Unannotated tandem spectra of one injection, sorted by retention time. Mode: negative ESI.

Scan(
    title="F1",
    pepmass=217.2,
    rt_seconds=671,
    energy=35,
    peaks=[(108.4, 22), (124.1, 4), (125.1, 13), (128.3, 13), (132.5, 56), (152.4, 31), (154.2, 36), (156.2, 69), (166.2, 27), (170.4, 27), (172.1, 29), (176.4, 100), (188.1, 73), (196.5, 53), (198.4, 27)]
)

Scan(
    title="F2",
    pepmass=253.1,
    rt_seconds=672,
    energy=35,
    peaks=[(108.3, 17), (116.2, 6), (120.3, 10), (124.0, 2), (128.1, 4), (146.5, 9), (148.5, 13), (160.5, 5), (162.7, 13), (164.3, 11), (166.2, 7), (166.9, 21), (168.3, 31), (169.1, 8), (171.2, 2), (186.4, 7), (192.1, 23), (204.5, 27), (206.5, 16), (208.3, 37), (212.3, 25), (222.8, 7), (224.1, 13), (232.3, 100), (234.2, 6), (235.1, 6)]
)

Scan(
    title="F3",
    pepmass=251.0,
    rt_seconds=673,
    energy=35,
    peaks=[(122.1, 2), (126.1, 4), (142.3, 9), (146.4, 9), (152.6, 8), (154.2, 16), (161.1, 4), (166.2, 12), (168.3, 7), (170.3, 5), (171.0, 2), (178.4, 35), (179.6, 10), (182.5, 44), (186.4, 20), (187.1, 8), (190.3, 15), (191.1, 13), (202.3, 13), (206.5, 15), (210.4, 68), (222.3, 35), (230.4, 100)]
)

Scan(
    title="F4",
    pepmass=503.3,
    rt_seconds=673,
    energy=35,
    peaks=[(184.5, 16), (298.3, 19), (306.5, 13), (311.9, 26), (314.5, 16), (316.5, 20), (318.6, 51), (326.4, 20), (328.4, 33), (330.3, 14), (334.4, 15), (338.5, 44), (342.5, 17), (354.4, 34), (356.4, 38), (358.4, 91), (360.5, 15), (362.5, 28), (372.4, 26), (374.4, 13), (376.6, 29), (378.4, 64), (382.4, 43), (394.5, 16), (396.5, 30), (398.4, 41), (400.5, 17), (402.4, 38), (406.7, 15), (414.4, 19), (418.5, 16), (422.4, 57), (423.1, 16), (442.3, 90), (462.4, 76), (482.4, 100)]
)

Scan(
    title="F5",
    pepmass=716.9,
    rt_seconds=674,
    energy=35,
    peaks=[(301.2, 36), (318.3, 54), (319.5, 36), (338.6, 38), (342.4, 26), (366.2, 30), (374.3, 48), (378.3, 80), (390.4, 28), (408.6, 100), (420.6, 28), (424.5, 44), (426.5, 30), (428.4, 40), (438.3, 28), (448.5, 28), (452.5, 48), (454.2, 42), (468.5, 66), (472.5, 58), (487.2, 80), (490.4, 40), (492.5, 40), (512.6, 30), (514.6, 40), (516.4, 42), (532.6, 54), (552.6, 42), (556.8, 48), (572.6, 58), (616.3, 32), (636.5, 58), (676.8, 28), (696.6, 90), (698.6, 32), (716.6, 90)]
)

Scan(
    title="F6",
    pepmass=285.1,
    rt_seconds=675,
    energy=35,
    peaks=[(107.9, 4), (132.7, 12), (140.2, 11), (152.7, 50), (160.2, 12), (180.4, 25), (184.3, 11), (195.6, 18), (196.4, 7), (197.1, 7), (200.1, 6), (202.6, 12), (204.3, 22), (211.0, 58), (215.9, 3), (216.8, 24), (220.4, 12), (222.5, 23), (224.2, 47), (226.7, 36), (236.3, 22), (238.1, 28), (238.6, 7), (240.5, 8), (244.4, 100), (246.4, 10), (264.2, 58), (266.3, 10), (285.5, 9)]
)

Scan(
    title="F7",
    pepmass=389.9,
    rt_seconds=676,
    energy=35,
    peaks=[(110.2, 4), (152.0, 2), (172.3, 4), (187.1, 3), (193.6, 9), (200.2, 3), (216.2, 5), (223.1, 4), (230.4, 4), (245.5, 4), (258.5, 8), (261.3, 3), (265.6, 7), (269.2, 2), (273.5, 5), (281.3, 5), (283.3, 5), (285.4, 3), (289.1, 4), (299.3, 2), (301.4, 20), (303.4, 10), (305.4, 10), (309.3, 22), (321.5, 5), (323.3, 2), (325.6, 6), (326.6, 7), (329.4, 28), (332.4, 3), (341.7, 3), (349.4, 14), (350.0, 3), (351.7, 2), (369.4, 33), (389.5, 100)]
)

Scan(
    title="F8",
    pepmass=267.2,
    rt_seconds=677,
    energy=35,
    peaks=[(138.0, 7), (150.2, 15), (158.5, 18), (164.6, 18), (178.3, 21), (180.6, 33), (182.3, 14), (182.9, 10), (184.3, 23), (198.4, 33), (206.3, 36), (216.5, 20), (218.3, 15), (220.8, 7), (222.5, 27), (226.4, 89), (238.4, 25), (246.5, 100), (248.3, 7)]
)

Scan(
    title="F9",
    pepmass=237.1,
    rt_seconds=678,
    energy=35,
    peaks=[(132.2, 36), (148.6, 29), (152.2, 39), (155.3, 10), (164.5, 7), (170.3, 26), (176.5, 52), (177.1, 5), (179.3, 12), (188.3, 9), (192.5, 37), (196.1, 15), (208.4, 14), (216.3, 100), (216.8, 11), (218.4, 6)]
)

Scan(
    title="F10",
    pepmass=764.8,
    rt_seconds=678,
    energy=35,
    peaks=[(292.3, 19), (302.8, 18), (316.2, 18), (348.3, 14), (358.7, 14), (374.4, 18), (378.5, 17), (388.4, 18), (420.4, 17), (422.4, 26), (436.4, 18), (440.4, 30), (442.5, 21), (454.5, 19), (470.5, 26), (478.4, 19), (480.5, 25), (484.5, 29), (500.5, 46), (520.5, 24), (528.6, 15), (538.6, 14), (540.4, 50), (560.5, 19), (563.2, 60), (580.6, 21), (584.6, 19), (600.6, 30), (604.6, 18), (624.5, 19), (636.7, 15), (684.6, 33), (704.4, 66), (724.8, 29), (744.7, 19), (764.7, 100)]
)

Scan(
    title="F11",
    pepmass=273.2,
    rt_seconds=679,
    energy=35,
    peaks=[(116.4, 5), (142.3, 7), (144.2, 18), (148.1, 4), (165.3, 6), (166.7, 6), (168.5, 59), (170.2, 13), (170.8, 22), (180.2, 33), (180.8, 7), (182.6, 7), (188.5, 31), (204.5, 100), (208.2, 18), (208.7, 9), (212.3, 13), (224.2, 5), (226.6, 7), (228.3, 6), (228.8, 5), (232.3, 72), (244.0, 11), (244.5, 5), (252.3, 49), (273.2, 19)]
)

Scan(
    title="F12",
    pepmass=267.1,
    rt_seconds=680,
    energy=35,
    peaks=[(116.1, 4), (134.4, 11), (136.5, 9), (138.2, 15), (140.1, 3), (160.2, 4), (162.3, 13), (164.2, 3), (178.5, 42), (182.4, 34), (185.0, 7), (186.6, 7), (198.3, 38), (202.6, 7), (206.5, 30), (216.4, 27), (218.4, 9), (222.2, 6), (222.8, 16), (226.4, 37), (227.8, 2), (246.4, 100), (248.5, 6), (267.2, 14)]
)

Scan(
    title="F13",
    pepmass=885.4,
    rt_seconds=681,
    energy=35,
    peaks=[(282.8, 2), (302.6, 38), (314.3, 8), (418.6, 66), (419.9, 2), (436.6, 5), (438.8, 7), (580.8, 28), (598.8, 12), (600.9, 5), (885.4, 100)]
)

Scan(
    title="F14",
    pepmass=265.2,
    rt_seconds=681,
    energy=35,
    peaks=[(110.7, 14), (112.2, 18), (122.5, 11), (160.1, 14), (166.5, 13), (172.3, 13), (174.0, 5), (176.2, 18), (177.1, 5), (179.2, 3), (180.3, 11), (183.1, 2), (184.5, 9), (196.4, 16), (200.8, 7), (202.4, 11), (204.2, 15), (205.0, 24), (216.3, 23), (217.1, 14), (220.3, 14), (223.8, 8), (224.4, 21), (236.3, 11), (244.4, 100)]
)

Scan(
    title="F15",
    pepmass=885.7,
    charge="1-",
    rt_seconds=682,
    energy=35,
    peaks=[(152.6, 33), (240.2, 27), (258.7, 7), (282.4, 100), (283.7, 22), (296.3, 23), (300.7, 7), (302.8, 72), (314.5, 13), (432.4, 4), (598.8, 9), (600.9, 5)]
)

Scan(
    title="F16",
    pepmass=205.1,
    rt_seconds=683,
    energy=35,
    peaks=[(116.2, 67), (160.8, 100), (164.3, 39), (184.6, 83)]
)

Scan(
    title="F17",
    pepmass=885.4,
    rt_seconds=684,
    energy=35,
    peaks=[(222.3, 2), (302.7, 40), (303.5, 2), (314.3, 2), (418.6, 65), (436.7, 6), (438.6, 3), (581.0, 29), (598.8, 10), (600.9, 5), (885.3, 100)]
)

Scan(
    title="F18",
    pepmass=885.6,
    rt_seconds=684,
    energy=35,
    peaks=[(239.8, 3), (258.4, 2), (282.7, 4), (302.7, 55), (304.1, 4), (314.6, 5), (418.7, 77), (436.7, 7), (438.7, 9), (580.9, 32), (598.9, 5), (600.9, 4), (885.3, 100)]
)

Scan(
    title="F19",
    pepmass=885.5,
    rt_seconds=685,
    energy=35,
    peaks=[(302.7, 46), (314.4, 5), (418.7, 84), (438.6, 7), (580.9, 29), (598.9, 11), (600.9, 10), (885.3, 100)]
)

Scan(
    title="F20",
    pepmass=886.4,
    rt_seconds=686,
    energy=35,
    peaks=[(152.4, 2), (240.0, 2), (241.2, 3), (282.8, 10), (297.3, 12), (300.7, 5), (302.6, 29), (303.7, 30), (314.5, 4), (418.7, 64), (419.7, 43), (436.8, 2), (437.7, 4), (438.6, 3), (580.8, 25), (581.9, 23), (598.9, 5), (600.0, 10), (600.7, 4), (601.9, 4), (886.3, 100)]
)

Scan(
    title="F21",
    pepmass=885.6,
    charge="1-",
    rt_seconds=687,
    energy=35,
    peaks=[(152.1, 46), (222.1, 12), (240.5, 31), (282.2, 10), (282.6, 100), (302.7, 47), (314.2, 4), (418.5, 6), (580.9, 7), (885.5, 4)]
)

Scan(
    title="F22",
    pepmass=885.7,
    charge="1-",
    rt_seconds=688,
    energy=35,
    peaks=[(152.2, 48), (222.5, 2), (240.3, 14), (240.9, 12), (282.6, 100), (302.7, 41), (314.3, 14), (418.5, 4), (418.9, 17), (580.7, 7), (598.9, 16)]
)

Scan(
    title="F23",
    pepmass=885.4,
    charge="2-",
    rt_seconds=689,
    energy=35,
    peaks=[(282.5, 4), (302.8, 40), (314.4, 7), (418.7, 55), (436.7, 2), (438.6, 7), (580.8, 42), (598.9, 9), (600.8, 7), (618.9, 2), (885.3, 100)]
)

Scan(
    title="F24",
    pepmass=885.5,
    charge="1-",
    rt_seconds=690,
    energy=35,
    peaks=[(152.2, 8), (240.3, 8), (282.6, 100), (297.8, 7), (300.3, 11), (302.6, 51), (314.5, 14), (381.6, 16), (418.8, 33), (580.9, 4), (598.8, 16)]
)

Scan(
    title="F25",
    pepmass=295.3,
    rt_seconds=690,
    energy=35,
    peaks=[(210.2, 10), (254.3, 21), (274.6, 100), (294.9, 26)]
)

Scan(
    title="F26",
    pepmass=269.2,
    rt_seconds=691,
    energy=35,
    peaks=[(110.1, 10), (116.4, 12), (120.3, 16), (132.2, 11), (160.3, 16), (164.3, 54), (168.2, 12), (180.5, 20), (182.3, 19), (184.3, 22), (186.0, 11), (188.5, 16), (189.1, 10), (198.8, 8), (200.9, 7), (208.3, 24), (220.3, 4), (222.5, 20), (224.4, 27), (228.4, 100), (240.4, 27), (248.5, 74), (269.3, 15)]
)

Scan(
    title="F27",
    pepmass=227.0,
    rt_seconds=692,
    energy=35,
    peaks=[(110.5, 11), (114.0, 5), (130.2, 3), (138.4, 37), (140.4, 15), (142.3, 88), (143.3, 14), (150.2, 3), (152.4, 10), (158.1, 4), (158.4, 12), (162.4, 100), (163.0, 11), (163.8, 2), (164.4, 16), (166.5, 17), (178.4, 34), (182.3, 26), (182.9, 36), (186.3, 63), (198.2, 11), (206.3, 58), (207.0, 4), (208.7, 19)]
)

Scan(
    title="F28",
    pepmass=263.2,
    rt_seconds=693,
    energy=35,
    peaks=[(150.2, 7), (154.1, 10), (155.0, 3), (156.1, 19), (156.7, 20), (158.6, 13), (162.8, 15), (167.0, 3), (178.4, 29), (194.4, 36), (196.7, 11), (198.3, 19), (202.3, 3), (203.4, 6), (214.4, 13), (216.2, 8), (218.6, 24), (222.3, 23), (222.8, 6), (234.4, 6), (242.4, 100), (243.6, 7)]
)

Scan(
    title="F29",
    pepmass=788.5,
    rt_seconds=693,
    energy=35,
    peaks=[(280.7, 64), (282.6, 8), (304.7, 2), (306.1, 5), (326.6, 100), (418.5, 18), (436.8, 14), (459.8, 3), (477.8, 74), (701.1, 4), (788.3, 33), (788.7, 3)]
)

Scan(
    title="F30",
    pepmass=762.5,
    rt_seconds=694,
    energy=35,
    peaks=[(228.1, 7), (254.6, 46), (255.8, 4), (282.6, 3), (326.7, 100), (327.8, 4), (433.8, 16), (451.7, 61), (452.5, 6), (559.0, 5), (762.1, 18)]
)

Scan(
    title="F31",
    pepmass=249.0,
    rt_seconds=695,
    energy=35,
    peaks=[(144.3, 18), (176.2, 82), (180.1, 24), (186.6, 71), (188.3, 24), (208.4, 24), (248.8, 100)]
)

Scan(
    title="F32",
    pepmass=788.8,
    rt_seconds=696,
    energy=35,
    peaks=[(280.6, 100), (282.2, 7), (282.6, 39), (283.9, 4), (326.7, 59), (327.4, 5), (418.6, 8), (436.8, 8), (437.6, 4), (477.8, 11), (516.8, 6), (523.8, 3), (552.6, 3), (728.8, 5), (768.5, 4)]
)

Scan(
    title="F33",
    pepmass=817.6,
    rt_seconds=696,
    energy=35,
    peaks=[(171.6, 52), (311.7, 32), (323.6, 65), (342.4, 48), (356.3, 30), (371.3, 50), (374.6, 30), (392.2, 50), (400.6, 45), (420.3, 22), (427.5, 60), (439.4, 80), (472.5, 35), (486.8, 30), (492.8, 70), (513.5, 52), (533.5, 40), (562.4, 25), (572.6, 30), (589.6, 38), (595.7, 25), (597.7, 83), (615.5, 22), (636.4, 22), (653.6, 48), (655.7, 27), (671.5, 25), (675.9, 38), (677.6, 45), (737.9, 30), (749.3, 100), (757.8, 22), (760.9, 52), (778.1, 35), (797.9, 32), (817.7, 58)]
)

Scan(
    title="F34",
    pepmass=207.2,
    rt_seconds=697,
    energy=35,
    peaks=[(118.3, 46), (122.3, 36), (134.4, 9), (136.3, 11), (140.2, 9), (142.3, 48), (147.0, 8), (162.4, 100), (166.3, 78), (178.5, 26), (178.8, 5), (186.2, 26)]
)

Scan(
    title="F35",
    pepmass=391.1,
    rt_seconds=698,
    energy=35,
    peaks=[(116.6, 2), (155.4, 5), (171.4, 100), (218.5, 4), (246.6, 8), (266.3, 13), (270.2, 2), (286.4, 5), (298.2, 3), (302.3, 4), (304.3, 7), (306.6, 5), (310.4, 7), (320.4, 2), (322.4, 3), (326.5, 4), (330.5, 19), (344.4, 2), (350.4, 16), (370.4, 19)]
)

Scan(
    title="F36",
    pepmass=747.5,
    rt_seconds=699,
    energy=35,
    peaks=[(152.3, 12), (254.5, 30), (280.7, 64), (390.6, 49), (416.7, 18), (464.7, 5), (482.7, 35), (490.9, 4), (508.7, 5), (687.2, 5), (747.2, 100)]
)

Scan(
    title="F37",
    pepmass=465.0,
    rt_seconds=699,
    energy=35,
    peaks=[(176.5, 11), (249.9, 14), (252.3, 14), (262.6, 4), (280.1, 18), (294.3, 21), (300.5, 100), (316.3, 19), (320.4, 7), (321.1, 7), (340.4, 37), (358.4, 33), (364.4, 42), (376.3, 11), (380.4, 19), (384.5, 5), (396.2, 18), (400.4, 11), (404.4, 46), (424.4, 60), (444.5, 60), (444.9, 9)]
)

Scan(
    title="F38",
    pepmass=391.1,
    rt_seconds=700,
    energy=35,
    peaks=[(155.4, 5), (171.4, 100), (204.6, 2), (244.2, 2), (246.5, 4), (254.6, 3), (266.3, 15), (282.5, 3), (284.4, 4), (286.3, 7), (292.7, 2), (298.2, 5), (300.5, 4), (302.2, 6), (304.4, 8), (306.4, 10), (310.4, 15), (320.4, 3), (322.4, 6), (326.4, 4), (330.5, 29), (342.4, 3), (344.5, 3), (350.4, 32), (370.4, 30), (372.5, 2)]
)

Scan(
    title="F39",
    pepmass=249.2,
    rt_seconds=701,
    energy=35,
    peaks=[(116.2, 45), (144.4, 18), (159.9, 6), (160.6, 39), (162.5, 14), (164.5, 35), (165.1, 43), (176.6, 30), (180.5, 8), (182.4, 18), (188.4, 93), (192.8, 11), (204.4, 48), (208.5, 27), (220.2, 23), (220.8, 5), (228.5, 100), (249.2, 39)]
)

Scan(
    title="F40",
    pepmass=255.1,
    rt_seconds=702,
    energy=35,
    peaks=[(104.3, 14), (138.4, 17), (142.3, 43), (150.3, 13), (152.4, 27), (158.2, 7), (164.4, 19), (166.4, 30), (170.3, 100), (171.2, 5), (182.2, 25), (186.2, 24), (190.4, 29), (193.8, 10), (194.6, 36), (210.3, 21), (214.3, 37), (215.1, 5), (226.7, 3), (234.4, 45), (235.2, 4), (236.3, 7), (255.4, 21)]
)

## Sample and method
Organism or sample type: Mus musculus
Mass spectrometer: ABI Sciex 5500 QTrap
Material: embryonic eye lens
Method: EMS with IDA, negative mode, C18
Time: embryonic day 18.5
Genotype: wild type
This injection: sample source: Eye lens tissue; chromatography: Reversed phase; Thermo Accucore C18 (100 x 4.6mm, 2um)
Study: Deficiency in glutathione peroxidase 4 (GPX4) results in abnormal lens development and newborn cataract
